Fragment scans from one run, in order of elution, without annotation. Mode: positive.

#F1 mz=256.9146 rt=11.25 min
89.0543 (0.568) 115.9622 (0.591) 139.9842 (0.682) 161.0594 (0.636) 177.0498 (0.295) 188.0383 (0.409) 195.1393 (0.545) 200.0442 (1.000) 210.8836 (0.455) 213.0516 (0.614) 215.8822 (0.386) 227.0706 (0.841) 228.0749 (0.250) 228.8974 (0.636) 233.8674 (0.545) 233.9008 (1.000) 234.9387 (0.386) 244.1457 (0.636) 250.8719 (0.341) 251.9076 (0.818) 251.9454 (0.409) 255.1533 (0.500)

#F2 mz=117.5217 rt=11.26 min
94.9423 (0.833) 97.0073 (0.933) 106.0127 (1.000) 110.9574 (0.700)

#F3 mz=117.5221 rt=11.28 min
116.9709 (1.000) 117.0694 (0.204) 117.9593 (0.278)

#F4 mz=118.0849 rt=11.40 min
84.9458 (0.074) 85.0358 (0.074) 96.9438 (0.064) 103.9570 (0.052) 108.0175 (0.099) 118.0845 (1.000)

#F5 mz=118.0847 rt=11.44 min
98.9502 (0.057) 114.9925 (0.050) 118.0845 (1.000)

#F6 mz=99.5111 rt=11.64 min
74.9338 (0.186) 88.0049 (0.872) 92.9460 (0.264) 97.0080 (1.000) 98.0075 (0.200)

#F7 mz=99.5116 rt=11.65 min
78.9959 (0.302) 88.0016 (0.625) 97.0055 (1.000)

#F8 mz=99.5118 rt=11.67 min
74.9394 (0.106) 88.0032 (1.000) 92.9482 (0.141) 97.0089 (0.824) 97.0288 (0.141)

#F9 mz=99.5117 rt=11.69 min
79.9942 (0.083) 87.9986 (0.496) 97.0101 (1.000)

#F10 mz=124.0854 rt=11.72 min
83.0597 (0.016) 115.9646 (0.008) 116.9721 (0.008) 124.0849 (1.000)

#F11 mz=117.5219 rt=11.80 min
92.9481 (1.000) 94.9455 (0.925) 104.9377 (0.575)

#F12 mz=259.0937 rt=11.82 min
116.9721 (0.849) 149.0764 (0.667) 168.0586 (0.697) 169.0139 (0.546) 171.0041 (1.000) 171.8647 (0.818) 175.1238 (0.636) 188.0418 (0.970) 210.8804 (0.879) 212.0440 (0.485) 216.0795 (0.576) 217.0536 (0.849) 217.8761 (0.970) 218.9833 (0.939) 226.8979 (0.909) 227.0668 (0.849) 228.0719 (0.455) 229.0496 (0.758) 230.8914 (0.485) 234.9374 (0.485) 242.1073 (0.818)

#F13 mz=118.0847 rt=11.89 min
75.9376 (0.070) 76.9331 (0.143) 96.9428 (0.050) 118.0844 (1.000)

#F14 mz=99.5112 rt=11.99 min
79.0546 (0.549) 88.0015 (1.000) 88.0227 (0.667) 92.9448 (0.529) 96.9817 (0.490) 97.0049 (0.902) 97.9984 (0.824)

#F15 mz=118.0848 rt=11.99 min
76.9369 (0.056) 77.9451 (0.033) 94.9444 (0.074) 118.0846 (1.000)

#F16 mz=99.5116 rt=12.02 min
94.9177 (0.200) 97.0025 (0.909) 97.9945 (0.194) 99.5119 (1.000)

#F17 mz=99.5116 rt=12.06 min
88.0024 (0.841) 89.0018 (0.330) 92.9460 (0.477) 97.0120 (0.852) 97.0551 (0.295) 98.0058 (1.000)

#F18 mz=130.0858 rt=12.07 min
87.0825 (0.284) 88.0029 (0.296) 106.0135 (0.296) 109.0159 (0.407) 111.0197 (1.000) 116.9721 (0.432) 118.9684 (0.395) 120.0264 (0.778) 120.9644 (0.136) 121.9673 (0.321) 130.0882 (0.519)

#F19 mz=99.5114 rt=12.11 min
88.0031 (0.564) 92.9453 (0.231) 97.0083 (1.000) 98.0059 (0.120)

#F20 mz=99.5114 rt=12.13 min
74.9334 (0.253) 88.0030 (0.507) 88.0803 (0.169) 97.0101 (1.000)

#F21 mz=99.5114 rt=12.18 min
97.0092 (1.000) 98.0047 (0.194)

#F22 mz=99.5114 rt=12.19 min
74.9350 (0.319) 84.0274 (0.203) 88.0010 (0.288) 97.0087 (1.000)

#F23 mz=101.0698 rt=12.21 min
90.9992 (0.071) 101.0703 (1.000)

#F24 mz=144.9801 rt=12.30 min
85.0739 (0.086) 101.0324 (0.099) 103.9507 (0.046) 117.9463 (0.073) 117.9800 (0.093) 121.9438 (0.050) 121.9650 (1.000) 123.9616 (0.301) 131.9392 (0.056) 136.9662 (0.073) 144.9788 (0.599)

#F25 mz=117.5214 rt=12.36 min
76.9340 (1.000) 94.9417 (0.805) 95.0083 (0.717) 103.8681 (0.935) 107.9198 (0.348)

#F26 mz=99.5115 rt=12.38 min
79.0004 (0.122) 97.0088 (1.000) 98.0089 (0.131)

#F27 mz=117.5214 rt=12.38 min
115.9583 (1.000)

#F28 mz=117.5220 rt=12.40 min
76.9321 (0.800) 94.9388 (1.000)

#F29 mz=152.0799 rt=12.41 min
108.0790 (0.126) 111.0206 (0.140) 111.0770 (0.182) 115.9600 (0.077) 123.0902 (0.182) 124.0860 (0.182) 134.0684 (0.182) 140.0773 (0.126) 152.0809 (1.000)

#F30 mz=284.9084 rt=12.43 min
80.9486 (0.101) 118.9574 (0.073) 157.9946 (0.098) 192.8757 (0.070) 194.8708 (0.077) 202.8628 (0.070) 210.8854 (0.171) 211.8794 (0.136) 212.8753 (0.091) 213.8783 (0.112) 218.9150 (0.161) 228.8947 (0.101) 230.8871 (0.154) 233.9038 (0.346) 235.8917 (0.105) 238.8571 (0.119) 238.8749 (0.143) 243.8882 (0.129) 251.9100 (0.077) 256.8879 (0.248) 261.8562 (0.080) 261.8921 (1.000) 263.8881 (0.311) 277.9128 (0.084) 279.8618 (0.073) 279.9023 (0.535) 280.9002 (0.080) 281.8985 (0.206)

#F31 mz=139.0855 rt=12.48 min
80.0501 (0.536) 99.0796 (0.507) 116.9711 (1.000) 139.0854 (1.000)

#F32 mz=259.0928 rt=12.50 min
90.9800 (0.081) 189.0909 (0.194) 199.0769 (0.077) 201.0819 (0.089) 202.1241 (0.101) 217.0519 (0.129) 217.8871 (0.065) 218.0849 (0.097) 218.9727 (0.077) 227.0730 (0.089) 229.0516 (0.226) 230.0530 (0.093) 231.0721 (0.242) 234.9829 (0.097) 235.8732 (0.069) 237.8970 (0.121) 243.0626 (0.137) 243.0922 (0.101) 251.8855 (0.069) 253.9011 (0.169) 259.0934 (1.000)

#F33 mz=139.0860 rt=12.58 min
80.9459 (0.265) 99.0887 (0.206) 100.0466 (0.397) 111.0549 (0.250) 115.9648 (0.412) 116.9692 (1.000) 119.9556 (0.206) 123.0526 (0.412)

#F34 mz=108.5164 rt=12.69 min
97.0075 (0.716) 98.0098 (1.000) 106.0144 (0.407)

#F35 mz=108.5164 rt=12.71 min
94.9423 (0.655) 98.0056 (0.414) 107.0033 (1.000)

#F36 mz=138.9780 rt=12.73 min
82.0555 (0.477) 97.9363 (0.477) 98.0723 (0.454) 103.9500 (0.614) 110.0730 (1.000) 115.9653 (0.500) 116.9695 (0.932) 125.9520 (0.522)

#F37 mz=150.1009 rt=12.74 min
80.9472 (0.091) 109.1020 (0.118) 121.0749 (0.091) 123.0554 (0.071) 123.0961 (0.110) 133.9328 (0.094) 148.0580 (0.055) 150.1021 (1.000)

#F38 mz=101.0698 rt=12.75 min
88.0243 (0.026) 89.0000 (0.053) 92.9437 (0.019) 98.0066 (0.141) 101.0701 (1.000)

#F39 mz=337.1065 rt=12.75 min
85.1028 (0.069) 167.9159 (0.131) 188.9045 (0.082) 217.9482 (0.069) 252.1271 (0.090) 261.1144 (0.073) 266.7329 (0.090) 271.8446 (0.086) 278.0416 (0.086) 280.8479 (0.082) 293.8940 (0.078) 296.3313 (0.143) 307.1389 (0.102) 311.8779 (0.065) 312.8777 (0.053) 324.2459 (0.073) 329.8941 (0.151) 335.2247 (0.163) 337.1049 (1.000)

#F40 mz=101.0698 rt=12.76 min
89.0002 (0.024) 97.0098 (0.031) 101.0698 (1.000)

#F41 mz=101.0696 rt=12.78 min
95.9442 (0.017) 98.0060 (0.023) 101.0697 (1.000)

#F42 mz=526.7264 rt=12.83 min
82.9447 (0.101) 107.9630 (0.085) 158.9625 (0.085) 178.0200 (0.097) 181.0953 (0.097) 184.8918 (0.149) 190.8735 (0.093) 190.9002 (1.000) 191.9017 (0.121) 208.9109 (0.230) 227.0839 (0.085) 233.1582 (0.129) 237.0267 (0.081) 237.9750 (0.109) 283.8860 (0.097) 290.7960 (0.093) 293.0738 (0.081) 297.0644 (0.121) 297.9846 (0.117) 355.9708 (0.081) 360.7766 (0.081) 362.1407 (0.097) 437.7367 (0.145) 440.8754 (0.113) 450.3394 (0.109) 465.0570 (0.113) 496.5098 (0.097) 523.6010 (0.097)

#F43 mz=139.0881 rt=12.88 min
80.9285 (0.124) 80.9393 (0.183) 97.0722 (0.307) 110.0683 (0.235) 116.9691 (0.163) 119.0153 (0.131) 123.0760 (0.196) 139.0903 (1.000)

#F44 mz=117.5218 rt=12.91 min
76.9333 (0.709) 78.0329 (1.000) 94.9402 (0.807) 114.9544 (0.581) 115.9624 (0.387)

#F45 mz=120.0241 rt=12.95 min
78.9307 (1.000) 88.0042 (0.637) 110.0134 (0.659) 117.9544 (0.773)

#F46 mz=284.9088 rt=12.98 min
80.9532 (0.117) 90.9595 (0.146) 116.9789 (0.112) 128.9623 (0.098) 163.0682 (0.093) 202.0963 (0.146) 202.8675 (0.146) 205.8843 (0.093) 215.8865 (0.288) 217.1193 (0.107) 217.8866 (0.161) 220.8679 (0.254) 228.8975 (0.419) 233.8937 (0.122) 234.8961 (0.171) 238.8755 (0.356) 240.1393 (0.122) 243.8782 (0.137) 256.8569 (0.122) 256.8794 (0.117) 261.8949 (1.000) 262.8457 (0.102) 263.8999 (0.122) 264.9204 (0.146) 279.9054 (0.873) 280.9175 (0.117) 282.9024 (0.122) 283.1589 (0.098)

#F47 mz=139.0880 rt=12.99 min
80.0478 (0.463) 82.9455 (0.333) 84.0535 (0.537) 97.0744 (0.463) 110.0706 (1.000) 116.9686 (0.518) 117.9472 (0.333) 118.9702 (0.444) 119.9539 (0.444)

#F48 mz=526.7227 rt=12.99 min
100.9833 (0.053) 163.0943 (0.085) 188.0230 (0.050) 188.9078 (0.079) 190.9000 (1.000) 191.9044 (0.164) 192.0982 (0.074) 208.9058 (0.159) 231.9291 (0.050) 242.1687 (0.093) 242.8483 (0.066) 247.1719 (0.048) 252.8776 (0.053) 257.0876 (0.053) 310.2346 (0.066) 344.8068 (0.061) 352.7976 (0.056) 358.8173 (0.087) 376.7644 (0.048) 384.0069 (0.079) 395.1051 (0.056) 432.8012 (0.050) 448.7422 (0.069) 458.7281 (0.050) 460.9534 (0.053) 478.7410 (0.069) 479.7642 (0.048) 497.7269 (0.063)

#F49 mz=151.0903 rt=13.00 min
82.9437 (0.303) 124.0881 (0.322) 151.0889 (1.000)

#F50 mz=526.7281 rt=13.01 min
80.9439 (0.092) 117.9849 (0.099) 133.9746 (0.088) 134.0705 (0.073) 138.9047 (0.084) 158.0658 (0.073) 188.0252 (0.081) 190.8702 (0.081) 190.9009 (1.000) 191.0042 (0.073) 191.8954 (0.084) 235.0354 (0.073) 235.1525 (0.081) 252.8875 (0.084) 292.8197 (0.084) 342.7712 (0.070) 358.8415 (0.077) 367.0013 (0.088) 367.9331 (0.077) 391.9679 (0.073) 429.7828 (0.088) 459.7245 (0.077) 461.7143 (0.077) 462.7512 (0.073) 488.6938 (0.073) 509.4228 (0.084) 523.7808 (0.121) 524.5947 (0.073)

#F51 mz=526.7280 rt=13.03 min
154.9758 (0.170) 185.8624 (0.073) 188.9052 (0.064) 190.9048 (1.000) 191.9053 (0.266) 208.1056 (0.092) 208.9149 (0.101) 209.9163 (0.128) 223.9676 (0.078) 225.1132 (0.110) 248.9510 (0.161) 270.2788 (0.087) 281.8031 (0.073) 288.8520 (0.110) 294.9348 (0.106) 315.8526 (0.115) 324.2140 (0.092) 325.9253 (0.092) 342.7689 (0.073) 344.7897 (0.092) 356.8388 (0.073) 384.7350 (0.092) 384.9652 (0.101) 428.7370 (0.069) 432.8257 (0.073) 485.3878 (0.106) 523.5905 (0.211) 524.6218 (0.087)

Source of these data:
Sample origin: Citrus sinensis
Mass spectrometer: maXis 4G
Preparation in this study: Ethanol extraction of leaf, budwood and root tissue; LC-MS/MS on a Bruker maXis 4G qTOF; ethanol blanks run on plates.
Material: Budwood
Genotype: rootstock Sour Orange
Disease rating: 3
Strain: Parson Brown scion
Setting: orchard grove
Health: Sick
Extract: ethanol
Dataset: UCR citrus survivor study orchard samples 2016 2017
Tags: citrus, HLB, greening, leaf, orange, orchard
